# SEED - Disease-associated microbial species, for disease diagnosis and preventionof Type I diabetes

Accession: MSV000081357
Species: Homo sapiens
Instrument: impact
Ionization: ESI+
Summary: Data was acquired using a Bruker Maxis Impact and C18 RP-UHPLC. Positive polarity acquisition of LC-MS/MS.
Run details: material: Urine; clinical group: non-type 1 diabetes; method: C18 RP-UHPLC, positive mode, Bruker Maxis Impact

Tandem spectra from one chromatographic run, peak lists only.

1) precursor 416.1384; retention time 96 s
- 84.0433 : 14
- 91.0525 : 23
- 105.0315 : 4
- 115.9994 : 5
- 129.0631 : 6
- 130.0469 : 82
- 131.0499 : 6
- 136.0700 : 13
- 142.0147 : 10
- 147.0722 : 13
- 160.0244 : 10
- 162.0362 : 7
- 188.0343 : 5
- 192.0284 : 8
- 203.0297 : 7
- 206.0450 : 7
- 210.0388 : 11
- 221.0407 : 4
- 228.0494 : 5
- 236.0520 : 9
- 259.0696 : 50
- 260.0548 : 9
- 265.1124 : 5
- 277.0792 : 100
- 278.0804 : 17
- 295.0895 : 5
- 344.1205 : 5
- 405.1385 : 4

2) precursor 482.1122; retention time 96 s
- 97.9894 : 7
- 115.9989 : 5
- 130.0475 : 8
- 134.0090 : 4
- 142.0143 : 4
- 144.0771 : 7
- 160.0258 : 4
- 188.0354 : 4
- 192.0294 : 4
- 206.0431 : 8
- 210.0387 : 7
- 217.0928 : 4
- 218.0442 : 7
- 224.0554 : 7
- 236.0544 : 9
- 248.0554 : 4
- 259.0691 : 48
- 260.0647 : 11
- 265.1133 : 3
- 277.0793 : 100
- 278.0785 : 12
- 279.0779 : 3
- 281.0670 : 3
- 287.0915 : 4
- 295.0919 : 7
- 303.0578 : 7
- 312.0619 : 9
- 321.0688 : 4

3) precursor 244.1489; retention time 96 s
- 77.0384 : 3
- 83.0480 : 3
- 84.0440 : 9
- 85.0275 : 100
- 86.0307 : 3
- 91.0531 : 6
- 95.0481 : 2
- 97.9869 : 3
- 105.0325 : 21
- 106.0353 : 4
- 107.0376 : 2
- 115.9993 : 5
- 129.0629 : 3
- 130.0471 : 23
- 134.0103 : 4
- 136.0710 : 2
- 142.0162 : 3
- 144.0786 : 3
- 144.0985 : 6
- 147.0728 : 2
- 160.0245 : 4
- 185.0753 : 7
- 187.0921 : 4
- 192.0280 : 3
- 206.0433 : 3
- 209.0427 : 3
- 210.0386 : 2
- 236.0558 : 5

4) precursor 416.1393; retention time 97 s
- 84.0427 : 12
- 91.0526 : 24
- 97.9895 : 6
- 105.0319 : 5
- 115.9997 : 6
- 129.0637 : 10
- 130.0469 : 89
- 136.0608 : 9
- 136.0692 : 10
- 142.0143 : 11
- 147.0735 : 17
- 160.0239 : 8
- 162.0378 : 11
- 178.0340 : 7
- 192.0280 : 10
- 203.0290 : 6
- 206.0446 : 7
- 210.0389 : 12
- 218.0447 : 5
- 221.0390 : 7
- 225.0641 : 6
- 236.0532 : 7
- 259.0692 : 46
- 260.0715 : 8
- 277.0794 : 100
- 278.0815 : 17
- 295.0892 : 7
- 344.1214 : 5

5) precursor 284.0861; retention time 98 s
- 91.0524 : 100
- 97.9900 : 24
- 123.0503 : 44
- 124.0329 : 13
- 130.0465 : 21
- 134.0099 : 17
- 142.0143 : 33
- 151.0445 : 60
- 152.0289 : 45
- 159.0390 : 22
- 160.0246 : 41
- 169.0557 : 50
- 192.0305 : 16
- 195.0676 : 46
- 196.0516 : 22
- 203.0309 : 27
- 206.0435 : 17
- 210.0377 : 26
- 218.0448 : 22
- 221.0417 : 37
- 236.0545 : 16
- 238.0706 : 29
- 242.0718 : 28
- 259.0720 : 31
- 260.0667 : 17
- 270.0680 : 52
- 277.0818 : 54
- 278.0805 : 12

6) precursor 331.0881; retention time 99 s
- 95.0467 : 4
- 97.9907 : 11
- 105.0317 : 100
- 106.0346 : 7
- 115.9995 : 10
- 124.0052 : 4
- 134.0102 : 6
- 142.0152 : 10
- 149.0566 : 42
- 150.0595 : 6
- 152.0191 : 3
- 160.0248 : 8
- 178.0334 : 3
- 180.0594 : 5
- 188.0336 : 4
- 192.0298 : 5
- 203.0311 : 3
- 206.0441 : 9
- 210.0400 : 7
- 218.0445 : 9
- 224.0529 : 5
- 228.0493 : 3
- 236.0546 : 14
- 259.0697 : 28
- 260.0568 : 9
- 277.0802 : 48
- 278.0666 : 9
- 295.0918 : 3

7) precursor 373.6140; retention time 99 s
- 84.0433 : 5
- 91.0528 : 53
- 92.0567 : 5
- 97.9892 : 5
- 105.0318 : 17
- 124.0045 : 6
- 130.0475 : 29
- 142.0148 : 9
- 147.0738 : 14
- 149.0565 : 15
- 160.0267 : 12
- 166.0470 : 8
- 185.0194 : 9
- 203.0302 : 18
- 206.0439 : 8
- 221.0398 : 19
- 225.0654 : 16
- 236.0546 : 9
- 259.0704 : 50
- 260.0685 : 10
- 277.0805 : 100
- 278.0829 : 13
- 284.0881 : 14
- 295.0899 : 7
- 321.0697 : 6
- 331.0829 : 9
- 332.0706 : 7
- 339.0818 : 6

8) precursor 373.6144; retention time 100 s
- 91.0534 : 68
- 97.9893 : 8
- 105.0324 : 16
- 115.9982 : 6
- 124.0038 : 6
- 130.0476 : 27
- 142.0152 : 12
- 147.0737 : 17
- 149.0575 : 15
- 160.0253 : 10
- 166.0465 : 10
- 185.0196 : 8
- 203.0301 : 19
- 206.0451 : 8
- 218.0454 : 7
- 221.0409 : 28
- 225.0677 : 18
- 236.0546 : 12
- 259.0702 : 54
- 260.0555 : 9
- 277.0806 : 100
- 278.0811 : 16
- 284.0866 : 18
- 295.0897 : 8
- 321.0685 : 7
- 331.0864 : 10
- 332.0693 : 6
- 339.0784 : 8

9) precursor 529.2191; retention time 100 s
- 84.0435 : 4
- 91.0529 : 3
- 101.0694 : 2
- 129.0635 : 13
- 130.0474 : 100
- 131.0505 : 6
- 136.0731 : 13
- 137.0764 : 1
- 147.0736 : 19
- 148.0771 : 1
- 219.1086 : 3
- 220.0942 : 1
- 247.1029 : 7
- 248.0870 : 11
- 249.0904 : 2
- 265.1131 : 81
- 266.1160 : 12
- 267.1182 : 1
- 287.0948 : 9
- 468.1268 : 2

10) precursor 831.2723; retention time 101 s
- 259.0709 : 18
- 260.0728 : 3
- 265.1135 : 2
- 277.0808 : 46
- 278.0837 : 5
- 287.0951 : 4
- 295.0929 : 4
- 303.0604 : 6
- 309.0771 : 4
- 312.0663 : 8
- 321.0710 : 4
- 339.0792 : 2
- 344.1219 : 21
- 345.1226 : 5
- 362.1327 : 2
- 395.1213 : 4
- 435.1148 : 27
- 436.1158 : 5
- 461.1772 : 2
- 462.1617 : 6
- 479.1887 : 23
- 480.1916 : 6
- 523.1775 : 19
- 524.1794 : 5
- 567.1667 : 100
- 568.1700 : 31
- 569.1714 : 6
- 570.1779 : 2

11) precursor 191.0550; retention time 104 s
- 67.9827 : 5
- 83.0584 : 4
- 91.0530 : 100
- 92.0564 : 5
- 97.9905 : 4
- 105.0358 : 5
- 116.0011 : 6
- 124.0046 : 24
- 134.0087 : 6
- 139.9996 : 9
- 142.0159 : 48
- 144.0416 : 8
- 144.1023 : 4
- 149.0023 : 5
- 158.0108 : 9
- 159.0413 : 6
- 160.0261 : 50
- 162.0528 : 29
- 176.0176 : 6
- 178.0359 : 8
- 185.0199 : 8

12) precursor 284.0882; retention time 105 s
- 84.0434 : 10
- 91.0535 : 100
- 97.9906 : 23
- 116.0003 : 20
- 123.0517 : 9
- 124.0054 : 19
- 130.0481 : 24
- 134.0107 : 12
- 142.0150 : 43
- 151.0459 : 13
- 152.0274 : 11
- 160.0256 : 34
- 178.0355 : 12
- 185.0210 : 15
- 188.0361 : 9
- 192.0308 : 8
- 203.0307 : 41
- 206.0452 : 17
- 210.0401 : 8
- 218.0470 : 18
- 221.0419 : 35
- 224.0571 : 12
- 236.0567 : 23
- 259.0723 : 41
- 260.0576 : 15
- 270.0703 : 14
- 277.0828 : 67
- 278.0696 : 11

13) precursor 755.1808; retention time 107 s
- 259.0720 : 40
- 260.0744 : 6
- 277.0824 : 100
- 278.0848 : 11
- 287.0967 : 11
- 295.0913 : 6
- 303.0630 : 7
- 321.0727 : 18
- 339.0817 : 27
- 340.0852 : 3
- 344.1245 : 32
- 345.1217 : 6
- 362.1330 : 3
- 395.1252 : 6
- 461.1758 : 5
- 462.1666 : 5
- 463.1702 : 3
- 479.1905 : 23
- 480.1920 : 8
- 491.0737 : 22
- 492.0762 : 5
- 509.0847 : 22
- 510.0876 : 5
- 523.1804 : 17
- 524.1825 : 6
- 567.1692 : 86
- 568.1717 : 31
- 569.1755 : 5

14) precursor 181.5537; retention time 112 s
- 56.9691 : 2
- 77.0394 : 3
- 91.0545 : 100
- 92.0580 : 6
- 95.0489 : 3
- 96.0118 : 6
- 97.9911 : 6
- 105.0413 : 12
- 107.0477 : 3
- 109.9911 : 2
- 114.0222 : 4
- 115.9993 : 5
- 121.9889 : 4
- 124.0061 : 19
- 128.0004 : 3
- 132.0308 : 3
- 138.0490 : 2
- 139.9993 : 7
- 142.0170 : 43
- 158.0100 : 6
- 160.0271 : 40
- 164.0242 : 2
- 176.0229 : 8
- 178.0365 : 7

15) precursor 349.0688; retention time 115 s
- 97.9907 : 33
- 116.0018 : 36
- 123.0544 : 8
- 134.0116 : 35
- 152.0223 : 8
- 163.0057 : 10
- 181.0159 : 22
- 188.0369 : 14
- 199.0253 : 23
- 201.0450 : 8
- 206.0474 : 28
- 209.0483 : 13
- 217.0398 : 11
- 218.0469 : 45
- 224.0574 : 18
- 236.0583 : 62
- 248.0573 : 10
- 259.0740 : 56
- 260.0599 : 27
- 261.1077 : 14
- 262.9876 : 14
- 270.0752 : 16
- 277.0841 : 100
- 278.0823 : 16
- 279.1182 : 13
- 280.9959 : 12
- 287.0991 : 100
- 288.1019 : 12

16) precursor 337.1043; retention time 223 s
- 119.0855 : 6
- 120.0824 : 7
- 122.0250 : 5
- 137.0627 : 5
- 149.0581 : 6
- 151.0769 : 9
- 162.0219 : 9
- 170.0595 : 9
- 170.9970 : 6
- 189.0549 : 11
- 197.0203 : 5
- 199.0080 : 6
- 213.0773 : 6
- 222.9391 : 8
- 229.0736 : 6
- 233.9624 : 8
- 249.1028 : 7
- 250.9354 : 10
- 258.9642 : 18
- 260.1270 : 11
- 275.0727 : 6
- 276.9730 : 12
- 321.0988 : 5
- 335.1455 : 6
- 337.1048 : 100

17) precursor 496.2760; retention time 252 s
- 121.1019 : 5
- 133.1010 : 3
- 135.1172 : 2
- 137.0957 : 5
- 141.0175 : 6
- 145.1008 : 2
- 147.1160 : 3
- 149.0969 : 3
- 151.1122 : 5
- 167.1070 : 2
- 203.1812 : 3
- 213.1631 : 4
- 221.1878 : 2
- 231.1739 : 7
- 249.1851 : 76
- 250.1882 : 15
- 267.1960 : 18
- 268.2000 : 2
- 285.2078 : 2
- 319.1913 : 4
- 325.1990 : 4
- 396.3268 : 63
- 397.3299 : 15
- 398.3363 : 2
- 414.3366 : 100
- 415.3398 : 30
- 416.3438 : 4
- 494.2935 : 22

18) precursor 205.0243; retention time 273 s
- 84.9607 : 100
- 98.9869 : 50
- 102.9703 : 15
- 116.9968 : 31
- 135.0072 : 16
- 144.9927 : 21
- 153.0140 : 5
- 163.0025 : 41
- 165.0695 : 6
- 166.0762 : 11
- 181.0104 : 14

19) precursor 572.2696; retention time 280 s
- 81.0700 : 2
- 142.9379 : 4
- 151.0742 : 1
- 159.1211 : 2
- 171.1161 : 2
- 177.1265 : 2
- 195.1395 : 3
- 197.0800 : 100
- 198.0848 : 12
- 199.1547 : 2
- 245.1519 : 3
- 279.1263 : 2
- 337.1075 : 3
- 337.2601 : 2
- 355.2619 : 16
- 356.2654 : 5
- 373.1099 : 2
- 373.2731 : 4
- 374.2751 : 2
- 375.0656 : 2
- 394.2567 : 2
- 395.2672 : 2
- 401.1946 : 6
- 454.2887 : 6
- 471.2587 : 2
- 476.2725 : 2
- 508.2940 : 1
- 535.1789 : 2

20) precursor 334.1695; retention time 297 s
- 84.9603 : 5
- 105.0335 : 27
- 106.0363 : 4
- 135.1139 : 2
- 140.9174 : 3
- 149.0282 : 2
- 149.0598 : 100
- 150.0614 : 7
- 158.9306 : 6
- 176.9374 : 6
- 186.9214 : 6
- 194.9478 : 4
- 198.9960 : 3
- 204.9341 : 8
- 214.9165 : 11
- 222.9445 : 5
- 228.1384 : 3
- 232.9300 : 24
- 250.9391 : 34
- 258.9633 : 9
- 268.9467 : 4
- 312.9303 : 2

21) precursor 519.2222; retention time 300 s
- 98.9748 : 2
- 172.9767 : 2
- 190.9863 : 7
- 208.9961 : 5
- 232.9988 : 2
- 265.1463 : 14
- 266.1537 : 2
- 283.1581 : 62
- 284.1619 : 10
- 299.1303 : 2
- 301.1690 : 100
- 302.1724 : 18
- 313.1682 : 2
- 319.1784 : 34
- 320.1815 : 6
- 325.1686 : 10
- 326.1693 : 2
- 343.1812 : 13
- 344.1873 : 2
- 357.1566 : 4
- 361.1940 : 5
- 371.1762 : 4
- 372.1772 : 2
- 375.1677 : 2
- 399.1697 : 6
- 417.1826 : 3
- 459.1877 : 6
- 477.1991 : 8

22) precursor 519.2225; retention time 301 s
- 98.9751 : 3
- 172.9757 : 3
- 190.9889 : 5
- 208.9977 : 5
- 265.1482 : 13
- 266.1476 : 3
- 283.1135 : 2
- 283.1591 : 60
- 284.1612 : 7
- 285.1643 : 2
- 299.1959 : 2
- 301.1692 : 100
- 302.1744 : 19
- 303.1800 : 4
- 313.1637 : 2
- 319.1796 : 32
- 320.1825 : 5
- 325.1666 : 12
- 343.1823 : 14
- 344.1826 : 4
- 357.1562 : 4
- 361.1934 : 4
- 371.1766 : 2
- 375.1639 : 2
- 399.1706 : 6
- 417.1828 : 6
- 459.1891 : 5
- 477.1970 : 5

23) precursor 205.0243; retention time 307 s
- 84.9604 : 100
- 98.9866 : 42
- 102.9693 : 18
- 116.9976 : 25
- 120.9798 : 4
- 135.0082 : 14
- 144.9932 : 27
- 153.0171 : 8
- 163.0022 : 25
- 174.9840 : 9
- 181.0127 : 9

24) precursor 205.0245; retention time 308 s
- 84.9606 : 100
- 98.9860 : 49
- 102.9704 : 32
- 116.9969 : 24
- 120.9825 : 5
- 135.0078 : 18
- 144.9913 : 19
- 153.0166 : 6
- 163.0037 : 27
- 174.9845 : 9
- 181.0152 : 8

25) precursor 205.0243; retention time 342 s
- 84.9596 : 100
- 98.9866 : 45
- 102.9708 : 26
- 116.9983 : 24
- 120.9777 : 5
- 135.0069 : 14
- 144.9909 : 32
- 153.0186 : 11
- 163.0014 : 33
- 181.0124 : 9

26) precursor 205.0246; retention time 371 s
- 84.9602 : 100
- 98.9869 : 40
- 102.9712 : 23
- 116.9977 : 31
- 120.9796 : 4
- 135.0079 : 15
- 144.9924 : 18
- 153.0196 : 12
- 163.0020 : 21
- 181.0130 : 10

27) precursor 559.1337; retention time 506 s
- 240.9198 : 11
- 309.9082 : 4
- 322.8704 : 4
- 330.8873 : 4
- 348.8913 : 4
- 559.1340 : 100

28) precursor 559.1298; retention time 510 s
- 240.9204 : 10
- 288.9194 : 7
- 330.8913 : 7
- 559.1308 : 100

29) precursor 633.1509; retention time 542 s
- 158.9637 : 8
- 226.9507 : 19
- 337.0519 : 4
- 337.1046 : 100
- 338.1054 : 16
- 339.1086 : 2
- 458.8385 : 3
- 633.1534 : 45

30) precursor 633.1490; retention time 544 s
- 90.9766 : 5
- 158.9639 : 16
- 226.9501 : 28
- 337.1039 : 100
- 338.1053 : 23
- 390.8549 : 4
- 633.1497 : 81
